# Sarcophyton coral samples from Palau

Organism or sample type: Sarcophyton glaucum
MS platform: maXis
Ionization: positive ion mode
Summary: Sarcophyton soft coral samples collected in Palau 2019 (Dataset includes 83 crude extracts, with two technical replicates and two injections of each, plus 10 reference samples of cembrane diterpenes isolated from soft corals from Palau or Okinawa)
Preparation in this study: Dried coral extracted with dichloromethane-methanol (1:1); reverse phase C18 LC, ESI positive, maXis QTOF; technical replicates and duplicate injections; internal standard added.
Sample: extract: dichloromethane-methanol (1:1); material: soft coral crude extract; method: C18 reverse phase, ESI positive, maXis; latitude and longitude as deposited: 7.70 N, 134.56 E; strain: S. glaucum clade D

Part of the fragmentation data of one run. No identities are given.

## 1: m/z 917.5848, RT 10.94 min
{503.2399, 0.103} {504.2454, 0.039} {520.2463, 0.040} {521.2515, 0.078} {522.2581, 0.026} {547.2300, 0.024} {551.2639, 0.020} {552.2731, 0.117} {553.2745, 0.047} {565.2451, 0.143} {566.2458, 0.040} {579.2593, 0.375} {580.2623, 0.188} {581.2667, 0.027} {606.2464, 0.069} {607.2560, 0.272} {608.2565, 0.093} {609.2630, 0.025} {621.2697, 0.021} {622.2761, 0.027} {638.2778, 0.056} {639.2808, 0.648} {640.2861, 0.326} {641.2839, 0.112} {642.2918, 0.020} {799.5558, 0.094} {800.5623, 0.052} {844.5438, 0.022} {858.5587, 0.061} {859.5714, 0.028} {885.5573, 0.476} {886.5621, 0.348} {887.5676, 0.115} {914.6740, 0.029} {915.6770, 0.037} {917.5861, 1.000}

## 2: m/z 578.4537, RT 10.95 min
{196.0735, 1.000} {197.0758, 0.083} {276.2192, 0.020} {294.2270, 0.028} {513.4281, 0.040} {575.4166, 0.024} {576.3661, 0.026} {578.4516, 0.491}

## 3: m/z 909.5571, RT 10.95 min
{262.0790, 0.021} {327.2223, 0.021} {331.2550, 0.026} {341.1483, 0.022} {387.1717, 0.025} {511.2378, 0.031} {512.2440, 0.022} {513.2207, 0.024} {537.2238, 0.257} {538.2262, 0.100} {539.2258, 0.048} {555.2349, 0.151} {556.2371, 0.119} {557.2460, 0.040} {571.2260, 0.022} {581.2150, 0.140} {582.2151, 0.069} {587.2594, 0.153} {588.2649, 0.060} {589.2647, 0.022} {595.2300, 0.022} {601.2368, 0.022} {613.2368, 0.169} {614.2477, 0.082} {628.2825, 0.022} {629.2043, 0.025} {629.2498, 0.024} {630.2270, 0.027} {631.2538, 1.000} {632.2570, 0.449} {633.2715, 0.058} {889.6773, 0.025} {906.6483, 0.050} {907.6299, 0.041} {907.6760, 0.042} {909.5567, 0.741}

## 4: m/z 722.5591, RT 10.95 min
{104.0736, 0.113} {132.0730, 0.086} {178.0860, 0.041} {496.2640, 0.019} {551.3263, 0.033} {607.3874, 0.034} {663.4496, 0.026} {664.4563, 0.021} {685.4370, 0.872} {686.4414, 0.277} {719.5025, 0.028} {719.5554, 0.044} {720.5408, 0.035} {722.5602, 1.000}

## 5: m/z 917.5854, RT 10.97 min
{480.2484, 0.025} {503.2427, 0.098} {504.2452, 0.035} {521.2501, 0.075} {522.2561, 0.025} {547.2329, 0.030} {551.2643, 0.021} {552.2719, 0.151} {553.2758, 0.047} {565.2443, 0.141} {566.2456, 0.057} {579.2598, 0.419} {580.2644, 0.214} {581.2687, 0.053} {606.2488, 0.085} {607.2568, 0.302} {608.2590, 0.115} {609.2619, 0.019} {638.2761, 0.028} {639.2828, 0.705} {640.2861, 0.300} {641.2872, 0.062} {799.5621, 0.089} {800.5599, 0.052} {801.5571, 0.015} {843.5457, 0.017} {844.5552, 0.015} {858.5693, 0.055} {859.5742, 0.022} {885.5571, 0.468} {886.5617, 0.275} {887.5661, 0.076} {888.5691, 0.021} {917.5856, 1.000}

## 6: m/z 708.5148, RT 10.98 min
{439.1976, 0.135} {440.2054, 0.038} {495.2618, 0.876} {496.2662, 0.274} {497.2714, 0.048} {551.3276, 0.917} {552.3305, 0.375} {553.3326, 0.081} {607.3918, 1.000} {608.3940, 0.348} {609.3966, 0.086} {663.4543, 0.666} {664.4582, 0.369} {665.4641, 0.088} {705.5159, 0.028} {706.5579, 0.025} {708.5193, 0.022}

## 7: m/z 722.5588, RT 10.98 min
{104.0748, 0.046} {132.0735, 0.031} {495.2596, 0.037} {551.3239, 0.038} {607.3896, 0.038} {663.4575, 0.029} {685.4373, 1.000} {686.4420, 0.261} {722.5595, 0.204}

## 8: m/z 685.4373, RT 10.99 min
{685.4373, 1.000}

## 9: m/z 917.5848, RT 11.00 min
{480.2452, 0.032} {503.2411, 0.074} {504.2451, 0.036} {520.2431, 0.020} {521.2532, 0.064} {522.2558, 0.028} {551.2592, 0.019} {552.2734, 0.124} {553.2726, 0.041} {565.2421, 0.129} {566.2491, 0.045} {579.2608, 0.362} {580.2632, 0.236} {581.2672, 0.063} {606.2486, 0.070} {607.2582, 0.234} {608.2573, 0.108} {638.2728, 0.026} {639.2828, 0.817} {640.2852, 0.338} {641.2880, 0.067} {643.2806, 0.052} {799.5562, 0.086} {800.5599, 0.046} {858.5700, 0.048} {859.5704, 0.023} {885.5571, 0.389} {886.5611, 0.293} {887.5652, 0.070} {888.5743, 0.021} {917.5853, 1.000}

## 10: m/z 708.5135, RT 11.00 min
{439.1978, 0.146} {440.2000, 0.032} {495.2618, 0.823} {496.2661, 0.273} {497.2699, 0.049} {551.3265, 1.000} {552.3292, 0.378} {553.3329, 0.065} {607.3906, 0.952} {608.3936, 0.435} {609.3965, 0.095} {663.4543, 0.859} {664.4583, 0.419} {665.4602, 0.089} {708.5186, 0.032}

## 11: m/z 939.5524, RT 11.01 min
{273.0757, 0.043} {274.2608, 0.054} {276.1289, 0.030} {277.1287, 0.036} {277.1642, 0.033} {289.1573, 0.034} {525.2106, 0.066} {543.2186, 0.074} {547.2227, 0.038} {555.1851, 0.074} {556.1926, 0.031} {557.1954, 0.048} {574.2512, 0.034} {575.2476, 0.049} {577.2457, 0.027} {601.2291, 1.000} {602.2341, 0.431} {603.2259, 0.200} {604.2312, 0.042} {628.2184, 0.066} {629.2268, 0.448} {630.2338, 0.132} {631.2280, 0.074} {632.2244, 0.040} {659.2759, 0.104} {660.2516, 0.161} {661.2428, 0.212} {662.2545, 0.064} {665.2502, 0.041} {686.4498, 0.037} {811.4714, 0.050} {879.5332, 0.075} {880.5290, 0.041} {936.6846, 0.035} {937.6790, 0.034} {939.5593, 0.129}

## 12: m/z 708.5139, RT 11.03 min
{383.1316, 0.021} {439.1974, 0.137} {440.2018, 0.038} {495.2623, 0.845} {496.2662, 0.265} {497.2700, 0.039} {551.3272, 1.000} {552.3307, 0.350} {553.3341, 0.073} {607.3914, 0.926} {608.3936, 0.408} {609.3988, 0.078} {663.4550, 0.705} {664.4583, 0.348} {665.4614, 0.069} {708.5173, 0.024}

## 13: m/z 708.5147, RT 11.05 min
{383.1352, 0.029} {439.1972, 0.168} {440.2029, 0.037} {495.2623, 0.815} {496.2657, 0.236} {497.2693, 0.054} {551.3271, 1.000} {552.3309, 0.314} {553.3333, 0.063} {607.3896, 0.799} {608.3947, 0.363} {609.3986, 0.067} {663.4545, 0.634} {664.4589, 0.315} {665.4580, 0.080} {708.5160, 0.020}

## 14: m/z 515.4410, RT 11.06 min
{90.9411, 0.018} {137.0342, 0.013} {256.2471, 0.050} {277.1383, 0.016} {283.2451, 0.029} {512.5015, 0.026} {513.4241, 0.104} {513.5146, 0.016} {515.4402, 1.000}

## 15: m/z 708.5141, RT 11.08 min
{439.1967, 0.172} {440.1979, 0.029} {495.2624, 0.776} {496.2668, 0.311} {497.2669, 0.078} {551.3256, 1.000} {552.3276, 0.351} {553.3318, 0.103} {607.3894, 0.883} {608.3958, 0.395} {609.3943, 0.109} {610.4001, 0.032} {639.4933, 0.102} {640.5009, 0.036} {663.4529, 0.673} {664.4570, 0.312} {665.4597, 0.103} {705.5134, 0.059} {705.5549, 0.049} {706.0043, 0.024} {706.5381, 0.045}

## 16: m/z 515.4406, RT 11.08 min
{256.2465, 0.030} {257.2509, 0.018} {274.2597, 0.027} {283.2489, 0.079} {512.5023, 0.080} {513.4246, 0.182} {513.4910, 0.017} {515.4397, 1.000}

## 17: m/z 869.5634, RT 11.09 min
{104.0750, 0.045} {591.2591, 0.482} {592.2625, 0.222} {593.2714, 0.063} {811.4669, 0.025} {812.4724, 0.020} {865.6417, 0.025} {866.6428, 0.022} {867.6580, 1.000} {869.5636, 0.806}

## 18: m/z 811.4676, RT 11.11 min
{104.0745, 0.010} {135.0881, 0.008} {150.0726, 0.008} {161.1047, 0.010} {226.9347, 0.021} {273.1645, 0.012} {276.2619, 0.017} {301.1939, 0.013} {315.1776, 0.010} {329.0190, 0.012} {535.2728, 0.009} {536.2737, 0.011} {555.2219, 0.089} {555.3893, 0.009} {556.2213, 0.016} {557.2137, 0.009} {583.2528, 0.124} {584.2540, 0.039} {585.2428, 0.013} {614.5814, 0.012} {685.4686, 0.047} {741.5625, 0.023} {744.5475, 0.011} {745.5479, 0.014} {794.6473, 0.009} {795.6041, 0.008} {807.6323, 0.010} {808.6198, 0.016} {808.6869, 0.009} {809.4507, 0.011} {809.5974, 0.052} {811.4658, 1.000}

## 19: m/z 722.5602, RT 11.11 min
{104.0748, 0.182} {105.0769, 0.018} {121.0691, 0.015} {132.0734, 0.089} {178.0831, 0.033} {181.0612, 0.015} {182.0580, 0.027} {319.1778, 0.044} {341.1935, 0.019} {351.1661, 0.019} {490.3738, 0.017} {495.2604, 0.032} {496.2641, 0.019} {551.3268, 0.038} {607.3962, 0.023} {608.3844, 0.017} {651.4315, 0.019} {685.4365, 0.711} {686.4416, 0.151} {703.4505, 0.017} {719.5355, 0.048} {719.6023, 0.084} {720.5291, 0.023} {720.6059, 0.043} {722.5587, 1.000}

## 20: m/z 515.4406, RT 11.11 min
{139.0431, 0.029} {256.2468, 0.093} {283.2504, 0.074} {284.2614, 0.043} {295.1378, 0.025} {357.3804, 0.026} {512.5040, 0.070} {513.2766, 0.025} {513.4225, 0.144} {513.5065, 0.061} {515.4386, 1.000}

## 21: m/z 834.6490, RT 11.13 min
{831.6224, 0.016} {832.6272, 0.009} {832.7302, 0.007} {834.6476, 1.000}

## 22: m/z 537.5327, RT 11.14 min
{254.2285, 0.020} {281.2808, 0.211} {282.2653, 1.000} {283.2668, 0.189} {299.2918, 0.243} {300.2987, 0.030} {537.5383, 0.037}

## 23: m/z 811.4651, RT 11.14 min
{111.0836, 0.023} {150.0787, 0.015} {219.1891, 0.016} {247.2245, 0.021} {259.2295, 0.103} {260.2239, 0.021} {270.9712, 0.015} {273.1642, 0.015} {276.2537, 0.500} {277.2559, 0.105} {294.2683, 0.047} {303.2910, 0.024} {356.3416, 0.096} {357.3449, 0.015} {422.3947, 0.028} {434.3901, 0.018} {452.4055, 0.089} {453.4120, 0.023} {535.2634, 0.057} {555.2212, 0.093} {556.2219, 0.019} {583.2556, 0.096} {584.2559, 0.061} {614.5867, 0.177} {615.5861, 0.123} {616.6011, 0.067} {632.5952, 0.098} {633.6033, 0.050} {685.4702, 0.028} {686.4733, 0.017} {794.6483, 0.083} {795.6589, 0.055} {807.5820, 0.025} {808.6268, 0.050} {809.6122, 0.040} {811.4673, 1.000}

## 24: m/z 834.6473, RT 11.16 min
{831.6342, 0.007} {834.6475, 1.000}

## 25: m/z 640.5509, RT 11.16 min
{83.0493, 0.013} {84.9928, 0.141} {85.9972, 0.012} {95.0542, 0.016} {97.0677, 0.019} {99.0115, 0.031} {101.0373, 0.015} {107.0544, 0.012} {109.0687, 0.010} {112.0452, 0.026} {123.0866, 0.011} {144.0737, 0.047} {149.1050, 0.017} {175.1245, 0.010} {177.1387, 0.022} {193.1367, 0.012} {195.1522, 0.056} {196.1615, 0.016} {207.1575, 0.011} {267.2564, 0.021} {285.2612, 0.019} {295.1742, 0.059} {297.1938, 0.183} {298.1953, 0.047} {299.2925, 0.013} {310.2997, 0.058} {311.2974, 0.014} {323.2103, 0.020} {325.2260, 0.017} {327.3265, 0.031} {356.2734, 0.019} {637.5136, 0.015} {637.5696, 0.015} {638.4025, 0.014} {638.5329, 0.346} {640.5507, 1.000}

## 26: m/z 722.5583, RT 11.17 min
{104.0742, 0.154} {105.0845, 0.007} {121.0700, 0.008} {132.0715, 0.080} {133.0774, 0.007} {136.0913, 0.006} {157.0774, 0.009} {165.0666, 0.026} {167.0771, 0.007} {178.0834, 0.022} {179.0867, 0.006} {249.1696, 0.006} {257.2090, 0.007} {305.1887, 0.006} {309.1188, 0.013} {319.1765, 0.040} {339.1856, 0.013} {363.2307, 0.005} {421.3236, 0.006} {466.3210, 0.008} {467.3215, 0.010} {468.3580, 0.006} {472.3618, 0.009} {473.3700, 0.009} {490.3643, 0.008} {551.3338, 0.007} {607.3818, 0.010} {656.6158, 0.006} {664.4440, 0.006} {685.4356, 0.232} {686.4409, 0.061} {719.5198, 0.036} {719.5838, 0.036} {720.5729, 0.038} {720.9905, 0.006} {722.5594, 1.000}

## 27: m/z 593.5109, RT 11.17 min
{182.0555, 0.047} {210.0905, 0.358} {211.0958, 0.045} {212.0939, 0.025} {224.1093, 0.053} {309.3141, 0.090} {310.3004, 0.313} {311.2897, 0.063} {327.3254, 0.063} {328.3326, 0.036} {336.2457, 0.034} {337.2610, 0.541} {338.2667, 0.137} {356.3751, 0.076} {590.4531, 0.063} {590.5039, 0.075} {590.5428, 0.060} {591.3812, 0.043} {591.4914, 0.083} {593.5083, 1.000}

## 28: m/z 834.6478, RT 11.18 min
{831.6215, 0.009} {834.6475, 1.000}

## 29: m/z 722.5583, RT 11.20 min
{95.0511, 0.008} {104.0739, 0.227} {105.0797, 0.010} {132.0739, 0.079} {165.0630, 0.011} {178.0853, 0.025} {221.1219, 0.012} {309.1187, 0.008} {319.1771, 0.074} {339.1905, 0.011} {341.2014, 0.017} {347.2057, 0.008} {375.2909, 0.009} {395.1748, 0.009} {466.3134, 0.018} {467.3328, 0.022} {468.3166, 0.011} {469.3024, 0.009} {470.3185, 0.008} {472.3596, 0.011} {589.4744, 0.015} {663.4581, 0.010} {665.4923, 0.009} {685.4384, 0.182} {685.5189, 0.010} {686.4374, 0.036} {717.8886, 0.009} {719.5840, 0.044} {720.5752, 0.027} {722.5587, 1.000}

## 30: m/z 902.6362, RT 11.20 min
{834.6494, 1.000} {835.6501, 0.495} {836.6547, 0.150} {856.6409, 0.045} {857.6359, 0.022} {899.6815, 0.033} {900.6841, 0.045}
